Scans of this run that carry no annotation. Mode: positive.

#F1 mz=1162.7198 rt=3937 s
mz,intensity
507.6642,14
548.5996,16
557.6289,9
558.6224,14
561.4648,11
576.5325,16
578.8497,13
603.7048,19
604.6381,100
605.6101,70
639.1098,15
652.8604,9
825.8369,23
1002.2939,10
1052.1127,11
1104.2196,8
1132.3264,11
1146.1504,20

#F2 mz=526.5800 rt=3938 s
mz,intensity
507.8983,100
508.9182,8

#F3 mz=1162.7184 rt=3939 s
mz,intensity
510.7701,6
524.8914,7
557.7200,21
558.7555,8
576.7555,7
578.9797,5
604.7188,100
637.0725,9
638.8313,9
652.8577,8
659.0555,6
809.0555,6
1049.4042,5
1103.3081,7
1105.4827,6
1128.4104,16
1144.7711,10
1145.4006,17

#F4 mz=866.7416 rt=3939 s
mz,intensity
106.9114,7
120.9663,20
146.9815,44
156.1378,8
184.0732,80
207.9977,100
264.2657,9
273.7137,6
450.5302,7
497.5464,8
506.5248,6
524.5759,21
525.5798,42
659.5940,26
681.5743,11
682.6353,7
683.6563,56
807.6450,33

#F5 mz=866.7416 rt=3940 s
mz,intensity
208.1010,5
496.7900,13
497.8510,10
524.8691,34
525.8855,26
659.8267,7
681.9009,8
683.8632,10
686.9282,20
725.8593,11
780.0608,12
806.9860,13
807.9030,92
809.0596,8
810.6106,4
848.4270,16
849.0637,100
850.0975,8

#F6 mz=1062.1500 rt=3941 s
mz,intensity
98.0098,6
117.0696,10
394.8839,6
431.3024,9
448.2610,17
459.1425,5
459.3360,9
477.7073,5
491.5074,5
524.5757,100
525.5797,36
526.5860,15
529.5734,7
536.5803,18
537.5822,29
538.5934,73
552.6049,17
867.8728,6

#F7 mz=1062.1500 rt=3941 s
mz,intensity
448.4245,12
449.4440,3
459.5287,6
474.4184,5
475.5496,3
505.7589,4
510.8043,13
524.7860,95
525.8751,51
526.8774,32
536.7931,18
537.8744,27
538.8438,100
552.1679,3
552.9667,9
1030.2225,21
1031.3400,4
1044.2195,15

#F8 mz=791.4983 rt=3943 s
mz,intensity
322.1627,49
323.1080,17
605.8359,17
606.9860,30
607.7896,83
651.8069,17
668.8644,41
691.9398,10
693.8740,9
733.0712,12
733.8558,9
735.8462,12
736.7045,46
749.7188,17
762.8535,9
774.1069,58
775.0051,88
775.8126,100

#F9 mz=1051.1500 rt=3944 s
mz,intensity
524.5760,35
525.5798,100
526.5831,100
527.5861,33

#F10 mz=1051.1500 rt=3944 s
mz,intensity
524.8175,42
525.7854,100
526.7349,75
527.7256,19

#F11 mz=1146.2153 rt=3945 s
mz,intensity
267.2681,12
323.3300,22
378.1452,3
524.5750,48
592.6376,4
622.6482,100
998.8037,3

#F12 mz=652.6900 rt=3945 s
mz,intensity
606.9167,75
616.9158,9
633.9427,23
634.9415,100
635.8582,14

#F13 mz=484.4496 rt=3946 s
mz,intensity
227.1841,14
272.3331,16
354.6615,21
355.7062,12
357.3600,15
372.7084,17
374.2540,17
380.6629,44
394.6969,15
398.7218,17
421.6539,11
424.5135,28
428.6798,15
429.5235,18
439.7807,13
449.4906,15
456.6799,12
467.5123,100

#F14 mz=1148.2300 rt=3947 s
mz,intensity
103.0121,4
216.9768,5
262.1145,4
268.2744,5
281.8237,5
300.3246,8
356.3875,6
524.5750,49
525.5836,13
526.5818,7
622.6446,9
623.6509,29
624.6626,100
627.0339,5
679.8372,4
767.4116,4
990.9830,5
1140.6421,4

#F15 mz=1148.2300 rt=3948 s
mz,intensity
524.7692,10
622.9094,15
623.9370,34
624.9031,100

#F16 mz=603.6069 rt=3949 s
mz,intensity
267.3142,4
295.3102,4
459.6636,3
477.5842,13
487.7199,4
491.6755,9
501.7071,4
505.7512,9
519.6700,11
533.6790,7
545.7556,5
547.7426,8
557.7443,4
567.7693,10
573.8820,7
584.8498,8
585.8149,100
586.7513,8

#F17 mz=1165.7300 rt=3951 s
mz,intensity
506.7669,5
524.7472,59
525.8082,47
563.5118,4
578.8981,16
579.7032,12
605.5248,5
607.8557,6
623.8774,6
640.9242,91
641.9290,100
642.7473,5
651.7168,4
697.7334,4
827.8951,5
1054.3905,4
1134.4082,5
1148.4495,15

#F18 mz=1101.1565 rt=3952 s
mz,intensity
471.5606,29
490.4109,37
491.4540,35
499.4773,89
500.4598,20
514.5171,27
524.8337,83
525.7974,46
526.6642,27
527.6306,53
540.6157,91
576.8055,73
577.8054,70
1041.0815,20
1052.5500,30
1082.5504,25
1083.2112,100
1084.0997,31

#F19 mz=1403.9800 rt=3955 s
mz,intensity
525.0865,26
578.6810,39
649.7782,28
715.9100,26
792.8827,34
827.8142,48
845.8138,38
854.0831,40
861.8696,33
1047.2754,32
1292.6624,30
1344.5626,100
1371.8237,37
1385.5391,89
1386.5615,49
1387.1715,38
1388.3472,36
1396.7144,30

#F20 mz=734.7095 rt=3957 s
mz,intensity
184.1049,81
437.4991,13
461.5059,10
465.5702,9
491.5860,14
519.5811,20
524.8767,9
547.7645,10
658.8645,34
674.9193,9
676.8328,48
677.7983,13
689.9133,10
698.9680,11
699.8777,18
715.9161,32
716.9624,100
717.8842,63

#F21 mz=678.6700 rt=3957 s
mz,intensity
620.8596,18
622.8155,5
642.9748,3
659.9229,14
660.9064,100
661.8195,13

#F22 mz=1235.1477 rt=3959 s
mz,intensity
466.7057,23
530.7305,22
577.7782,34
603.7980,29
605.7930,61
622.6794,37
630.0239,36
630.8184,24
632.7399,33
647.7719,23
658.7148,38
674.7862,36
711.0080,45
711.9907,100
843.7975,19
1204.1136,21
1205.2726,24
1217.3428,92

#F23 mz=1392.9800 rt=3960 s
mz,intensity
679.7804,27
757.2990,32
810.5988,31
817.9678,22
870.2123,36
900.2135,24
1065.4166,21
1098.4119,20
1099.2228,32
1159.3616,28
1252.5558,52
1286.9753,23
1320.0111,24
1321.6511,27
1361.1652,41
1362.5251,43
1374.8716,34
1375.8273,100

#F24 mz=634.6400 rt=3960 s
mz,intensity
252.2681,11
253.2715,11
254.2748,4
264.2682,76
265.2716,100
266.2748,32
268.2995,7
282.2788,18
283.2819,23
284.2848,8
293.3026,3
592.6392,4
616.6330,7
634.6340,9

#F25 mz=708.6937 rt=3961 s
mz,intensity
467.6869,14
491.7161,8
536.8420,7
621.0215,7
622.0009,14
632.8792,22
645.9183,17
650.0696,10
650.9299,58
651.8146,48
652.7638,71
653.8439,10
663.8483,11
673.4235,8
674.0544,11
689.9397,41
690.9724,100
691.9580,60

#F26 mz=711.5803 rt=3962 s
mz,intensity
599.6848,10
654.8146,15
655.7344,100
656.6133,3

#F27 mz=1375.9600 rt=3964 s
mz,intensity
667.9638,49
738.0989,37
789.7290,37
790.8099,39
796.8584,44
814.7057,40
853.2399,85
994.4236,44
1025.2814,42
1110.2435,42
1123.8840,50
1151.2941,54
1289.6506,62
1339.4293,39
1344.8927,41
1348.2045,49
1357.6705,44
1360.8159,100

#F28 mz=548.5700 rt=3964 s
mz,intensity
293.3444,3
294.3571,5
529.7552,16
530.7529,100
531.7332,11

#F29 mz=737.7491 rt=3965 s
mz,intensity
438.6862,7
625.0291,7
625.8769,14
632.8210,4
635.9478,5
636.8776,4
674.9944,6
676.9434,5
677.9432,5
679.8715,21
681.7471,100
682.7688,5
695.9436,6
701.8571,10
702.9052,31
719.0560,15
719.8840,96
720.7670,30

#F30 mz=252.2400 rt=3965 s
mz,intensity
113.1481,16
138.1833,100
140.1470,64
153.1939,100
180.8902,32

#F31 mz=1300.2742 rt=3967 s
mz,intensity
588.7253,39
669.7634,46
713.8374,50
740.7368,38
752.7604,38
864.0671,43
939.8972,52
1004.9934,57
1060.3644,43
1152.2467,40
1159.2395,53
1200.3241,38
1240.4155,37
1265.4722,43
1266.5510,100
1268.3027,75
1282.3756,88
1283.6133,56

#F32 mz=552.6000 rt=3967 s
mz,intensity
268.2995,2
272.2946,4
282.3153,1
284.2948,1
294.3156,1
295.3186,2
296.3308,16
297.3343,2
300.3256,9
533.5869,2
534.5997,5
552.6064,100

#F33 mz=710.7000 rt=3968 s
mz,intensity
528.3665,3
542.3834,4
597.4396,10
598.4446,43
653.4991,9
654.5075,100

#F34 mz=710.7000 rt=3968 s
mz,intensity
647.9613,3
653.0018,9
653.7837,19
654.7347,100
655.7408,14
675.9269,5
692.0052,7
692.8799,17
693.8934,5

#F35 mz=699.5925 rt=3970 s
mz,intensity
429.4939,100
430.5109,33
681.8185,54
682.8386,31

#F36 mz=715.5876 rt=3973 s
mz,intensity
193.1006,12
211.0854,12
251.3023,5
373.2917,64
444.6953,9
445.4335,37
463.4362,100
659.8583,4
696.9824,4
697.9376,12

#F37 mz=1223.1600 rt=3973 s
mz,intensity
520.7714,30
525.7444,20
526.7208,15
527.8038,12
610.6302,9
612.7136,8
618.7289,10
634.8960,7
662.6364,8
681.1727,5
696.8262,11
698.0286,72
699.0273,100
699.9250,50
700.8845,7
1107.2184,5
1111.4180,10
1205.4210,17

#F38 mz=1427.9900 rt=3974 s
mz,intensity
548.7416,5
575.8336,22
576.7323,38
577.7156,22
578.7980,23
579.7264,9
604.7542,4
823.6298,10
824.7107,9
849.7574,20
850.6975,56
851.7390,100
852.7253,92
853.8107,31
878.7787,6
879.8885,13
880.8779,12
1410.1699,8

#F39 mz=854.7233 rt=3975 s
mz,intensity
184.0902,12
597.7439,4
598.7249,5
612.7411,5
699.7734,100
700.8671,5
712.7969,5
713.8950,71
742.8478,23
794.8778,6
795.8431,12
796.9421,5
798.9934,8
810.5350,4
811.8654,11
836.0548,16
837.0330,39
837.8105,14

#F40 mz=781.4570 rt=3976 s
mz,intensity
223.2582,4
263.2939,5
277.3307,4
340.1965,51
340.9422,5
388.7947,8
390.1782,21
405.4562,4
408.4789,10
694.9283,3
725.8939,8
762.7616,11
763.4082,6
764.0565,47
764.6793,100

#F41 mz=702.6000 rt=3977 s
mz,intensity
339.3759,9
357.3865,11
358.3940,24
359.3529,45
360.3736,23
364.4177,36
376.4356,8
429.4193,12
430.4420,43
431.4355,100
432.4960,71
666.8539,4
671.0096,3
682.9672,3
683.8822,41
684.7889,99
685.8047,5

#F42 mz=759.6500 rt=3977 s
mz,intensity
184.1835,30
281.2570,6
429.5108,5
503.5485,9
504.3453,8
608.9246,10
610.0561,5
646.8337,8
699.9359,10
701.0186,10
701.9724,16
702.9539,5
703.9784,6
724.1267,9
727.9485,5
740.9971,24
741.9965,100
743.1067,8

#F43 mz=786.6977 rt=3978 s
mz,intensity
184.2082,59
390.4742,5
423.6548,13
627.6235,3
670.0717,4
699.8105,100
729.0205,4
750.0663,4
768.1245,12
769.0660,27

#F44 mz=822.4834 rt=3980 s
mz,intensity
440.5312,7
527.7261,8
547.8356,8
548.7088,9
551.6237,18
681.9185,18
710.9114,8
724.0126,7
761.0255,9
761.9563,8
763.1387,25
763.9435,8
777.1257,10
779.9977,11
791.0106,12
804.1904,65
805.0829,100
805.9099,19

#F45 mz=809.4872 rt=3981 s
mz,intensity
524.8491,12
603.7510,12
626.6257,16
685.9497,10
691.2689,10
697.7782,33
711.8939,12
749.9456,20
750.7687,44
752.0492,11
753.1670,26
753.9482,100
766.0138,18
766.9697,10
773.9583,16
777.9425,9
791.1649,46
792.0201,90

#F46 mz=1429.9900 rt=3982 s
mz,intensity
525.0684,19
578.7847,57
813.2112,25
830.9877,28
837.5918,33
852.5262,100
867.6899,21
1144.3774,23
1234.4612,21
1290.1615,41
1313.6177,19
1358.5433,19
1370.2949,40
1384.5258,27
1411.5884,30
1412.5720,46
1417.8717,40
1418.9833,33

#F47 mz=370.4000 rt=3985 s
mz,intensity
149.1824,4
162.0588,5
195.1477,19
230.2285,5
237.1863,4
269.1263,4
295.3127,8
311.1845,11
326.8036,5
329.0438,52
329.9960,4
338.4201,11
339.3235,6
353.1701,100
354.0692,11

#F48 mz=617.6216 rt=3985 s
mz,intensity
211.2502,4
253.3163,6
463.6842,9
477.7734,9
491.6653,11
505.6828,8
519.6688,8
533.7609,9
543.8572,5
547.7856,8
557.8220,4
559.8516,6
561.7630,12
571.8624,8
581.8336,11
598.9031,5
599.8241,100
600.7341,6

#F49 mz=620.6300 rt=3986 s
mz,intensity
562.8594,8
564.7490,5
584.9764,8
590.9337,3
592.8831,100
593.9115,4
601.8491,5
602.8493,87
603.9230,11

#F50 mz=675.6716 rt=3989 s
mz,intensity
293.2561,3
364.4485,6
601.8298,3
615.8972,5
617.8201,6
618.7936,12
619.7643,55
629.8406,14
639.8961,10
643.9553,4
656.9881,22
657.9085,100
658.9069,12

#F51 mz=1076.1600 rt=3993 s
mz,intensity
268.2993,4
296.3310,6
473.3498,17
490.3065,17
491.3103,12
524.5753,100
525.5790,72
526.5826,32
550.5908,37
551.5939,78
552.6035,86

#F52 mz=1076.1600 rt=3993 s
mz,intensity
490.4977,5
491.5061,4
524.8075,100
525.7717,78
526.7680,23
550.8177,63
551.7955,90
552.7969,80

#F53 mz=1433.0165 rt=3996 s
mz,intensity
575.6398,31
732.4745,30
743.9729,51
827.9283,31
829.1279,37
844.6855,45
845.8363,40
849.9037,40
856.8240,69
871.8263,35
873.1240,33
874.8159,45
885.6147,32
938.4102,29
960.6360,38
1212.0333,46
1414.5913,65
1415.5706,100

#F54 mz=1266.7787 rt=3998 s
mz,intensity
639.9359,34
665.7839,100
681.8154,32
682.7064,30
707.6492,44
709.7986,21
768.7893,42
930.0443,23
985.9006,28
1011.9568,25
1135.9821,21
1155.4955,40
1167.3350,28
1192.3053,30
1209.3737,32
1238.4985,20
1249.5629,84
1250.4476,78

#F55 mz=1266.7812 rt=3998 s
mz,intensity
297.3420,36
477.5850,43
605.7084,57
622.7845,33
637.6142,61
654.8650,30
663.6177,29
680.9154,71
681.6589,30
682.4747,31
707.6844,33
741.0249,30
929.1399,56
1106.0381,40
1136.4045,54
1154.0658,41
1248.5138,64
1249.4642,100

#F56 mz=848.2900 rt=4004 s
mz,intensity
149.0444,58
167.0553,26
184.0729,100
185.0764,22
221.0839,89
222.0844,19
223.0799,16
225.0423,84
226.0431,18
227.0384,20
239.0945,53
240.0945,10
241.0903,9
281.0504,23
295.1025,27
297.1027,8
299.0617,40
301.0591,15

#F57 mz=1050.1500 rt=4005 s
mz,intensity
445.3179,7
524.5751,53
525.5790,100
526.5823,49

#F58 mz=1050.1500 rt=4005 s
mz,intensity
524.7986,63
525.7634,100
526.7202,44

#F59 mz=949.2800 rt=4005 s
mz,intensity
550.9146,27
551.8221,20
605.9045,11
710.6112,10
716.0847,9
864.8136,12
873.1305,28
886.2615,20
890.2126,14
891.1240,34
891.9916,23
898.2930,9
900.0272,12
914.1206,50
915.1187,13
917.1248,17
931.1249,100
932.0653,79

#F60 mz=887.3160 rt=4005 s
mz,intensity
530.8538,7
531.7982,9
577.7761,8
756.0345,9
800.2789,7
801.0403,9
801.8334,11
828.0791,13
829.0706,13
829.9679,30
831.9220,15
833.1509,7
851.9935,7
856.0216,8
857.0353,7
870.0709,100
871.1425,71
872.2194,10

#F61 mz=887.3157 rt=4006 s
mz,intensity
90.0553,4
95.0864,5
102.9613,4
106.0471,4
184.0728,100
185.0761,13
186.0781,5
401.9662,4
428.2189,4
526.5500,5
539.3266,4
777.6136,5

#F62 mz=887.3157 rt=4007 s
mz,intensity
573.6564,8
701.9524,6
732.0247,6
732.9425,6
774.9027,7
785.0261,7
800.1746,12
826.9553,16
828.0908,18
829.0981,17
830.9957,7
841.2246,6
851.3898,9
852.2079,10
868.4716,7
869.1633,100
870.0697,63
870.9382,12

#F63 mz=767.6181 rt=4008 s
mz,intensity
459.4659,9
513.5938,9
515.4930,9
539.5309,11
636.9955,12
650.9250,10
655.8295,10
662.9666,10
693.8798,14
707.9336,8
709.8787,23
710.9572,15
711.8015,88
723.7588,8
732.0278,8
748.9700,28
749.9038,100
750.8168,11

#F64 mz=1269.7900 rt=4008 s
mz,intensity
665.7981,21
667.6616,31
671.7273,15
680.9405,17
682.7772,15
684.8218,20
692.0455,17
693.6385,17
694.8616,20
695.9728,16
708.7639,22
709.8116,29
1038.3339,15
1107.1206,37
1108.1790,16
1109.1772,41
1237.7739,18
1252.2026,100

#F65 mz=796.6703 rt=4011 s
mz,intensity
475.4956,11
629.8431,7
655.8097,28
682.0239,7
709.6862,23
722.9811,8
737.8597,11
738.9326,12
740.9966,24
751.7778,28
752.6351,8
761.0172,7
761.8094,10
763.1594,8
763.8955,29
778.1144,20
778.9537,100
779.8983,30

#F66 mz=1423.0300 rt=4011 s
mz,intensity
547.8597,20
573.7162,33
574.9470,14
575.7832,30
601.7488,11
602.9027,16
821.7878,36
822.7638,14
827.7308,19
828.7080,10
847.6072,100
848.8291,74
849.7939,93
850.7705,52
873.5099,25
875.8831,12
876.8718,37
1405.6395,10

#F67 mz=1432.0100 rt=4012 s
mz,intensity
575.7453,27
827.7314,46
853.5839,37
855.7053,34
870.8910,28
871.6659,42
893.1821,36
1147.3420,28
1159.0077,26
1174.1659,26
1222.3243,44
1229.4407,25
1291.5995,25
1320.3811,63
1373.8784,23
1414.1721,100
1414.8778,33
1415.9348,33

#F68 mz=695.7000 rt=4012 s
mz,intensity
311.3873,4
482.8087,4
525.6681,9
550.8248,49
578.8193,8
583.7702,6
590.9701,6
597.7277,4
637.8902,14
638.7825,15
639.7485,93
650.9775,4
659.9295,10
660.9570,20
662.0067,14
676.9870,82
677.9367,100
678.8875,37

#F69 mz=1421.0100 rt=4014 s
mz,intensity
510.5137,28
533.2946,39
534.7753,52
539.0962,32
631.6351,27
772.8171,30
815.9648,32
838.1058,50
844.9406,32
845.8003,33
846.8639,67
854.0748,50
956.4127,29
1053.9976,35
1110.0426,64
1343.5800,53
1360.5588,71
1403.4990,100

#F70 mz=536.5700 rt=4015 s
mz,intensity
281.1052,13
492.8610,10
500.7314,5
503.2819,24
517.8613,12
519.1204,100
519.8458,11

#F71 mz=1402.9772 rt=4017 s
mz,intensity
578.4568,38
580.7994,42
599.6343,37
703.8890,32
801.6753,47
813.7039,37
845.8813,33
1065.5320,33
1105.9844,43
1134.4691,44
1186.2209,33
1238.5613,53
1244.9124,32
1256.3804,43
1343.5060,58
1360.4209,52
1385.6353,49
1386.5905,100

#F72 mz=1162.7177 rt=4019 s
mz,intensity
325.3057,37
539.9193,42
558.6831,33
559.5000,45
561.6952,35
586.4718,37
602.6896,35
603.7026,34
624.9013,85
625.8179,52
692.6913,38
770.6671,43
912.8864,58
990.9039,51
1052.1685,37
1132.4207,65
1145.4519,48
1146.3824,100

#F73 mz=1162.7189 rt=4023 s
mz,intensity
325.2996,14
429.4164,7
457.3345,7
483.4995,6
538.8649,10
539.8055,11
540.8936,8
557.6918,9
559.6456,7
622.8472,44
623.8563,100
624.8381,66
781.5569,6
989.7909,16
1050.1886,11
1131.2975,17
1144.5184,7
1145.3156,14

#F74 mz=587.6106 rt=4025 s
mz,intensity
167.2105,7
177.1862,3
191.2112,9
485.7511,4
529.6278,9
530.8044,12
531.6491,14
551.6628,9
568.8169,5
569.7711,100
570.6566,5

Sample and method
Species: Homo sapiens
Instrument: LTQ Orbitrap Velos
Preparation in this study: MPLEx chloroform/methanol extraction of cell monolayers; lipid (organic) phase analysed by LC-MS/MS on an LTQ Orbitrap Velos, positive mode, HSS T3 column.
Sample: time: 48 h; treatment: icMERS-CoV infection; material: primary human airway epithelial cells; method: lipidomics LC-MS/MS positive mode, HSS T3 column, LTQ Orbitrap Velos
Study: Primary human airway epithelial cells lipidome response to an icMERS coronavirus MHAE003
